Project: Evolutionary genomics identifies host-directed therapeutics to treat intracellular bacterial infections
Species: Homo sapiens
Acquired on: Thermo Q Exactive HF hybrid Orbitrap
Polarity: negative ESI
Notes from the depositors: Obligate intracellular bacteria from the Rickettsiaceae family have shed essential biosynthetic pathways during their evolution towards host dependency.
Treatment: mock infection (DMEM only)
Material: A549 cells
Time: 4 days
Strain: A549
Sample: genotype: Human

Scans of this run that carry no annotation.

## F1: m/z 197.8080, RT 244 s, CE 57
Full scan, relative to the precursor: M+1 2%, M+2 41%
197.808 100
162.839 96
160.842 34
154.070 12

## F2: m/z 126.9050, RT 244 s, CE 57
126.905 100
79.159 1
53.889 1
90.505 1
94.762 1

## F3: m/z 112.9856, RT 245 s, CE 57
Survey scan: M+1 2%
68.996 100
112.986 4

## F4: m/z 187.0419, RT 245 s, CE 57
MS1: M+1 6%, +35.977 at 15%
187.042 100
115.021 75
116.996 6
141.868 4
166.992 4
159.878 3
71.014 3
92.996 2
142.963 2
63.969 2

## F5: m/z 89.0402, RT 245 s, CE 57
71.014 100
87.009 69
55.601 34
81.672 31

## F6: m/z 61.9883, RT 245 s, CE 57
61.988 100

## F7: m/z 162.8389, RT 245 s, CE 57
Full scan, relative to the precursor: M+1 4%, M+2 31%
162.839 100
118.993 25
80.917 17
92.996 17
142.993 7
104.927 3
150.916 2

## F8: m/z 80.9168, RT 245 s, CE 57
80.917 100

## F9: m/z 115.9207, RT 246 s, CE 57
115.921 100
99.926 70
93.620 3
68.625 3
107.409 3
64.417 3
65.872 3

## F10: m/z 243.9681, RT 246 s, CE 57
162.839 100
99.926 83
164.836 31
173.962 12
80.917 9
115.921 7
159.860 5
78.919 4
155.952 2
243.968 2

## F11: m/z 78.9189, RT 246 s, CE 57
78.919 100

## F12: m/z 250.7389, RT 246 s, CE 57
250.739 100
206.875 8
151.516 2

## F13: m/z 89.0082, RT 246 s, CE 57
71.014 100
87.009 51
84.002 16
76.092 16

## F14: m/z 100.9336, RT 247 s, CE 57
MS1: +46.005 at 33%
100.933 100
89.168 27
59.377 26

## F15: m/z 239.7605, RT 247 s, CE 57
160.842 100
239.761 43
78.919 11
158.846 6

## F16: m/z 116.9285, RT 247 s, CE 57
73.029 100
116.928 9
99.009 9
99.926 6

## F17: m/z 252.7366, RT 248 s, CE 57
80.917 100
252.737 82
78.919 23
208.873 4
186.021 3
220.821 3
103.028 2
141.968 2
235.926 2

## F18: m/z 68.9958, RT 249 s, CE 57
68.996 100
60.934 5

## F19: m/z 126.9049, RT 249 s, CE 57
126.905 100
52.921 1
51.888 1

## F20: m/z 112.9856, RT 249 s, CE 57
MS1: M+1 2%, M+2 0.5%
68.996 100
112.986 4

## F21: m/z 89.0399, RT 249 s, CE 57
71.014 100
87.009 97
71.924 30

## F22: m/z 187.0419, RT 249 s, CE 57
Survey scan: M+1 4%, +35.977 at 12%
187.042 100
115.021 69
116.996 7
92.996 5
166.991 4
71.013 4
99.926 3
146.143 3
141.868 3
61.988 3

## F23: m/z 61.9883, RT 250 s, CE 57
61.988 100

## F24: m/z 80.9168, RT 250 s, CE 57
80.917 100

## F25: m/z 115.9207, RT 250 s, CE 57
115.921 100
99.926 82
74.192 4
99.699 4
58.830 4

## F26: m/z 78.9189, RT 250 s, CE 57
78.919 100

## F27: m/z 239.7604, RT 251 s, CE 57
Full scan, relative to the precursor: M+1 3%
160.842 100
239.761 29
78.919 7
158.847 5
148.071 2

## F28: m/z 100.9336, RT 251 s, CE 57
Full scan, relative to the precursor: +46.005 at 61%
100.934 100
86.084 59

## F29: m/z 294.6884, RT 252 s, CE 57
294.689 100
78.919 79
80.917 47
230.986 3
50.898 3
58.954 2
59.011 2

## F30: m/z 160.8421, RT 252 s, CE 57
160.842 100
142.925 6
157.069 3

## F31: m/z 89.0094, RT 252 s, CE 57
71.014 100
87.009 71

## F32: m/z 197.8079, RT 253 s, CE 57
162.839 100
197.808 85
160.842 39
154.071 18
153.066 3
78.919 3
83.994 2
162.879 2

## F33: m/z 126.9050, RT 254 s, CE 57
126.905 100
92.930 2
52.934 2
112.947 1

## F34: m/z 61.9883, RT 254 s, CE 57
61.988 100

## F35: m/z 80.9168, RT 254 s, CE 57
80.917 100

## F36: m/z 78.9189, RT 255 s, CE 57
78.919 100

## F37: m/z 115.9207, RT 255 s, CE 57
115.921 100
99.926 76
105.430 5
82.783 5
100.994 5
97.821 4
67.481 4

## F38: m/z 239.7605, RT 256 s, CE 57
160.842 100
239.761 39
78.919 9
158.846 6
148.071 2

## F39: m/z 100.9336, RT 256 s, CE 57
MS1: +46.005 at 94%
100.934 100
79.869 42

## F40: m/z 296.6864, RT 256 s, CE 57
296.686 100
80.917 82
78.919 41
64.035 2

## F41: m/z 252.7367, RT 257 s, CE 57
80.917 100
252.737 87
78.919 19
219.040 3

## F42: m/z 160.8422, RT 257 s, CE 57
160.842 100
142.924 6

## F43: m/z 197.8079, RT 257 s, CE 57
162.839 100
197.808 78
160.842 39
154.070 8
78.919 5
106.867 3
188.819 2

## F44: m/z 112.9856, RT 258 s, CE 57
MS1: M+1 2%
68.996 100
112.985 4

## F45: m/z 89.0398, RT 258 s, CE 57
71.014 100
87.009 52

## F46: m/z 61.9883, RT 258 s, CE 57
61.988 100

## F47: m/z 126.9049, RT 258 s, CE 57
126.905 100
68.952 2
87.018 1

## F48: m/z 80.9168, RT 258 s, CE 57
80.917 100

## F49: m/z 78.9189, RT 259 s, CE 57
78.919 100

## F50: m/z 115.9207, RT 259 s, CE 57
115.921 100
99.926 71
82.004 5
109.579 5
76.800 5
53.195 5
74.345 5
59.740 4

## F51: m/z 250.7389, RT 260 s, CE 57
250.739 100
78.919 72
80.917 54

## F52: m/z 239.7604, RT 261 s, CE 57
160.842 100
239.761 32
78.919 8
158.847 7
218.174 2

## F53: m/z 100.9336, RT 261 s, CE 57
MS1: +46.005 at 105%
100.934 100
57.399 56

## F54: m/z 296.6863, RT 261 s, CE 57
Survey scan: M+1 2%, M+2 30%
296.686 100
80.917 82
78.919 36

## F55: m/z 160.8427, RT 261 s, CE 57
160.842 100
142.925 6
144.963 4

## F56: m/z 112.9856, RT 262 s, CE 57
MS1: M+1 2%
68.996 100
112.985 4

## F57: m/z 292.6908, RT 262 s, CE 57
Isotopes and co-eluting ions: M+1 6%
78.919 100
292.691 92
80.917 7
218.556 6
118.441 2

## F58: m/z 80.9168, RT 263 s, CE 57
80.917 100

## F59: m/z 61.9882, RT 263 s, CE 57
61.988 100

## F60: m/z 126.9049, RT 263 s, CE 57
126.905 100
107.571 1
108.475 1

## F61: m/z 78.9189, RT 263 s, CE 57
78.919 100

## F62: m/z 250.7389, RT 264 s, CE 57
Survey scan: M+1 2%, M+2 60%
250.739 100
78.919 74
80.917 65

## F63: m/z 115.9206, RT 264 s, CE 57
115.921 100
99.926 86
59.973 8
101.055 7

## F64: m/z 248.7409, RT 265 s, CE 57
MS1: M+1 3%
78.919 100
248.741 66
80.917 8

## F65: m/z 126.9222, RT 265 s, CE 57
109.919 100
66.049 95

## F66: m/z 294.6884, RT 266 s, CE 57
294.688 100
78.919 68
80.917 44

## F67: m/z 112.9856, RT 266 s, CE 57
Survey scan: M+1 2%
68.996 100
112.986 3

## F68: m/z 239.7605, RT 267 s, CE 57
160.842 100
239.760 36
78.919 10
158.847 5
113.032 2
57.004 2
88.080 2

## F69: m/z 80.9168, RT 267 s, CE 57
80.917 100

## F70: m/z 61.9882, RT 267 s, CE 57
61.988 100

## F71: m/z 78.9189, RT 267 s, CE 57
78.919 100

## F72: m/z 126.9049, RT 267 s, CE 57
126.905 100
83.998 1

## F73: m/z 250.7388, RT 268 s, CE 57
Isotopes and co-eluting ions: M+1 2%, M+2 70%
250.739 100
78.919 81
80.917 64

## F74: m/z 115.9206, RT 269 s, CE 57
115.920 100
99.926 64
94.065 8
50.922 6

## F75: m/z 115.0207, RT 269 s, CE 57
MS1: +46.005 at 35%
115.021 100
99.926 29
85.055 19
62.934 18

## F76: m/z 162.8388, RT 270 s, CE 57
162.839 100
80.917 42
118.993 22
92.996 15
142.993 8

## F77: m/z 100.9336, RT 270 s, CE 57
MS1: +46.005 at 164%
100.934 100
60.216 62
62.085 60
70.385 60

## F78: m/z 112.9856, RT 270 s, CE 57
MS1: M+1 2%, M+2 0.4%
68.996 100
112.985 3

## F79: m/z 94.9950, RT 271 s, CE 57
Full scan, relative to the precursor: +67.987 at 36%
94.995 100
67.370 12
76.970 12
68.460 12
52.641 11

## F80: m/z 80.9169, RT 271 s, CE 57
80.917 100

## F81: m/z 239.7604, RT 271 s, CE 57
160.842 100
239.760 34
78.919 11
158.847 5
200.090 3

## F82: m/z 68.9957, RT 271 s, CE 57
68.996 100
68.385 5

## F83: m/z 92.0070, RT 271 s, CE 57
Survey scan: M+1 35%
60.841 100

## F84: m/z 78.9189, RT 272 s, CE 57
78.919 100
78.959 1

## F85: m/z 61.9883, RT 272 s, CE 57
61.988 100

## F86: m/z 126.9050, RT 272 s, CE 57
126.905 100
126.929 2

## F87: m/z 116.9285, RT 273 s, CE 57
116.928 100
99.926 75
73.029 36
100.926 6
99.009 6
100.059 4
102.055 4

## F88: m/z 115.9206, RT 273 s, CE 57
115.921 100
99.926 73
55.702 10
82.519 10
56.119 9
65.009 9

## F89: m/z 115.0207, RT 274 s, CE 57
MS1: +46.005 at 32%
115.021 100
68.996 31
99.926 25
66.045 20

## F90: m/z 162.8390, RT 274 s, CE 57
162.839 100
118.992 14
92.996 7
142.993 4
72.054 2

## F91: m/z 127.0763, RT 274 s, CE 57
127.076 100
122.993 43

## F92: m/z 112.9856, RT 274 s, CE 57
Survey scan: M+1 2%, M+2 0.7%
68.996 100
112.986 3

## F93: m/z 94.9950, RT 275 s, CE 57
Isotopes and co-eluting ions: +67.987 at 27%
94.995 100
77.885 12
82.893 12
51.989 10

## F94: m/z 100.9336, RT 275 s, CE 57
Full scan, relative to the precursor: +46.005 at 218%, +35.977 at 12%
100.934 100
87.821 85
84.274 85
93.156 83

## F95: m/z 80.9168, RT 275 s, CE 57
80.917 100
63.938 1

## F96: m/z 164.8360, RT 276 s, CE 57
164.836 100
121.029 12
116.398 8
119.143 7
123.327 6
54.110 6

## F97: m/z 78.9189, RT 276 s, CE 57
78.919 100
50.724 1
68.755 1
75.911 1
75.165 1
50.727 1
72.807 1
52.998 1
51.243 1

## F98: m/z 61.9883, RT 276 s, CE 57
61.988 100

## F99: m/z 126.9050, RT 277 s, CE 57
126.905 100
70.055 1
54.048 1

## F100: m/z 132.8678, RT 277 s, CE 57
132.868 100
115.920 9
115.021 5
64.317 5
54.388 4
69.282 4
